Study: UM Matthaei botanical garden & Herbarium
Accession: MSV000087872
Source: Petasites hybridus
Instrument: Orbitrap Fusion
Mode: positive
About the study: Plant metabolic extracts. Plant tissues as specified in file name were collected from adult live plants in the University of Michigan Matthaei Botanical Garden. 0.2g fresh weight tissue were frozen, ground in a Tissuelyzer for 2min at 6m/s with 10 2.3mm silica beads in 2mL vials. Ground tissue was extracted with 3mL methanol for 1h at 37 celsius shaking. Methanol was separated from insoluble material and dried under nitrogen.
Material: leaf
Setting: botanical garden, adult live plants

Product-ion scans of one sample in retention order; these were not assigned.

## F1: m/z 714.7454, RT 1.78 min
Product m/z,rel. int.
274.873,1.000
122.925,0.999
258.900,0.732
190.912,0.458
206.886,0.296
290.847,0.115
410.849,0.076
242.926,0.066
342.860,0.066
394.873,0.050
326.887,0.033
426.824,0.026
358.833,0.021

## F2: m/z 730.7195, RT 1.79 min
Product m/z,rel. int.
274.873,1.000
122.925,0.699
206.886,0.397
258.899,0.343
190.912,0.328
290.847,0.199
342.862,0.084
426.823,0.053
410.847,0.047
358.836,0.045
557.036,0.027
82.917,0.025
275.271,0.022
128.051,0.021

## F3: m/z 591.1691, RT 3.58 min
Product m/z,rel. int.
591.168,1.000
429.113,0.625
321.059,0.173
249.053,0.121
267.063,0.094
334.328,0.083
185.042,0.048
334.386,0.036
129.092,0.031
153.168,0.028
163.880,0.026
256.842,0.025
82.912,0.025
95.087,0.025

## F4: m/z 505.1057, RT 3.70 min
Product m/z,rel. int.
505.106,1.000
316.985,0.121
425.149,0.064
163.038,0.038
225.941,0.036
418.326,0.033
68.903,0.028
107.013,0.028
145.950,0.027

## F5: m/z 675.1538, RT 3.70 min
Product m/z,rel. int.
513.100,1.000
675.153,0.480
309.038,0.111
334.330,0.103
334.293,0.085
227.053,0.084
422.368,0.052
334.383,0.050
82.919,0.050
394.077,0.045
471.086,0.044
402.453,0.042
317.169,0.041

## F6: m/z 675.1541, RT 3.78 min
Product m/z,rel. int.
513.100,1.000
675.152,0.507
309.037,0.129
227.052,0.085
349.715,0.057
532.681,0.053
69.885,0.052
449.763,0.052
250.838,0.049
117.870,0.047
63.947,0.039
55.901,0.034

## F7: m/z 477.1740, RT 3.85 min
Product m/z,rel. int.
250.081,1.000
219.063,0.144
315.163,0.088
251.088,0.081
429.154,0.061
106.065,0.055
447.165,0.049
172.095,0.033
463.205,0.029

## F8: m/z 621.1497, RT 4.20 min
Product m/z,rel. int.
413.091,1.000
557.133,0.762
237.028,0.731
575.147,0.730
383.081,0.715
232.071,0.710
219.018,0.582
411.139,0.508
395.083,0.448
405.088,0.430
527.128,0.383
233.078,0.328
431.103,0.321
337.060,0.299

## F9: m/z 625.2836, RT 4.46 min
Product m/z,rel. int.
625.284,1.000
421.055,0.278
397.183,0.144
463.066,0.107
623.552,0.037
532.704,0.037
384.443,0.036
419.080,0.036
229.209,0.034
393.066,0.033
435.112,0.033
295.042,0.030
134.055,0.030

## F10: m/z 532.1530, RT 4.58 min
Product m/z,rel. int.
491.126,1.000
316.985,0.342
175.148,0.272
334.996,0.143
473.116,0.120
133.101,0.048
119.086,0.040
298.974,0.038
193.086,0.037
158.997,0.033
105.070,0.031
274.974,0.025
161.060,0.024
177.007,0.021

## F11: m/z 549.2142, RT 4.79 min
Product m/z,rel. int.
167.070,1.000
309.112,0.235
137.060,0.098
325.062,0.090
211.096,0.078
324.059,0.067
193.086,0.062
323.055,0.061
207.099,0.055
277.087,0.054
334.377,0.049
271.096,0.043
177.089,0.039
347.128,0.037

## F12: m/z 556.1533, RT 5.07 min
Product m/z,rel. int.
515.127,1.000
533.137,0.270
316.985,0.145
435.169,0.117
453.180,0.051
298.975,0.047
556.153,0.042
333.138,0.040
334.996,0.037
315.128,0.023
389.094,0.022

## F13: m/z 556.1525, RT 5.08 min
Product m/z,rel. int.
515.127,1.000
533.137,0.256
316.985,0.124
435.169,0.115
453.179,0.054
334.996,0.048
556.153,0.044
298.975,0.038
333.138,0.030
256.965,0.022
219.018,0.021

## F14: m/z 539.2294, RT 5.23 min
Product m/z,rel. int.
475.231,1.000
403.209,0.591
203.053,0.293
539.228,0.222
159.009,0.082
471.192,0.071
377.232,0.026

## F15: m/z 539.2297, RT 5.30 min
Product m/z,rel. int.
475.231,1.000
403.209,0.678
539.225,0.219
203.053,0.138
159.009,0.027

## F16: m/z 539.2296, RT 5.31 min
Product m/z,rel. int.
475.231,1.000
403.209,0.656
203.053,0.147
539.226,0.139
377.230,0.134
452.145,0.055
359.219,0.041
159.008,0.035

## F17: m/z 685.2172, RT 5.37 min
Product m/z,rel. int.
215.107,1.000
167.070,0.466
239.092,0.270
319.117,0.209
235.097,0.149
295.063,0.148
205.086,0.105
359.146,0.105
197.097,0.099
163.039,0.092
173.059,0.081
377.159,0.081
231.101,0.078
514.259,0.075

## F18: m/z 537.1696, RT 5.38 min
Product m/z,rel. int.
537.167,1.000
519.157,0.375
439.202,0.057
334.407,0.052
316.986,0.044
334.373,0.036
393.185,0.034
324.313,0.032
82.933,0.028
148.002,0.026

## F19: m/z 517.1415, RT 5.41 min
Product m/z,rel. int.
163.039,1.000
316.985,0.412
334.996,0.173
201.164,0.102
517.145,0.089
158.997,0.077
256.966,0.058
121.101,0.058
355.118,0.054
319.083,0.050
274.974,0.042
319.225,0.040
107.086,0.038
203.072,0.037

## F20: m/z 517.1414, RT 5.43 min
Product m/z,rel. int.
163.039,1.000
316.984,0.289
334.994,0.118
95.086,0.094
517.142,0.087
201.164,0.067
355.120,0.059
147.044,0.044
133.101,0.040
333.112,0.040
95.049,0.038
416.813,0.036
319.081,0.035
160.828,0.035

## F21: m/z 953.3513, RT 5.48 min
Product m/z,rel. int.
217.159,1.000
235.169,0.315
477.179,0.146
397.222,0.086
189.164,0.083

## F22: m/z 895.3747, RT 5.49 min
Product m/z,rel. int.
419.204,1.000
257.151,0.322
185.042,0.243

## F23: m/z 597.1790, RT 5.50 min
Product m/z,rel. int.
551.148,1.000
515.126,0.238
533.137,0.214
435.170,0.079
453.180,0.066
569.158,0.042
217.159,0.038
574.163,0.038
316.985,0.036
298.974,0.033
455.105,0.029
389.094,0.028
431.105,0.023
473.115,0.022

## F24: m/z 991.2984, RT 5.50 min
Product m/z,rel. int.
677.179,1.000
749.288,0.688
551.147,0.672
911.340,0.550
515.125,0.326
533.137,0.303
435.175,0.142
443.018,0.070
695.189,0.061
746.359,0.051
235.169,0.050
217.160,0.041
659.173,0.041
767.295,0.040

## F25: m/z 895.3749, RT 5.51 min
Product m/z,rel. int.
419.204,1.000
257.151,0.298
185.042,0.239

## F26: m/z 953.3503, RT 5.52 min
Product m/z,rel. int.
217.159,1.000
235.169,0.317
477.179,0.153
397.223,0.092
189.164,0.075

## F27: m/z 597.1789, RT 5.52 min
Product m/z,rel. int.
551.148,1.000
533.137,0.222
515.126,0.217
435.170,0.086
453.180,0.072
569.158,0.045
574.164,0.038
316.985,0.034
298.975,0.033
389.095,0.032
455.106,0.029
431.104,0.025
556.155,0.021
333.137,0.021

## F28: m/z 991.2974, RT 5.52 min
Product m/z,rel. int.
677.179,1.000
551.148,0.705
749.286,0.644
911.339,0.514
515.126,0.269
533.139,0.250
435.175,0.092
747.651,0.068
747.524,0.062
767.303,0.059
443.016,0.059
695.189,0.054
718.201,0.049
569.161,0.045

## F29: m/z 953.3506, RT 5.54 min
Product m/z,rel. int.
217.159,1.000
235.169,0.307
477.179,0.164
397.222,0.088
189.164,0.076

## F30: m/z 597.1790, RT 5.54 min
Product m/z,rel. int.
551.148,1.000
515.126,0.246
533.137,0.222
435.169,0.095
453.180,0.073
574.164,0.042
569.159,0.041
298.975,0.038
316.985,0.032
389.095,0.032
455.104,0.029
431.106,0.028
387.145,0.024
333.138,0.020
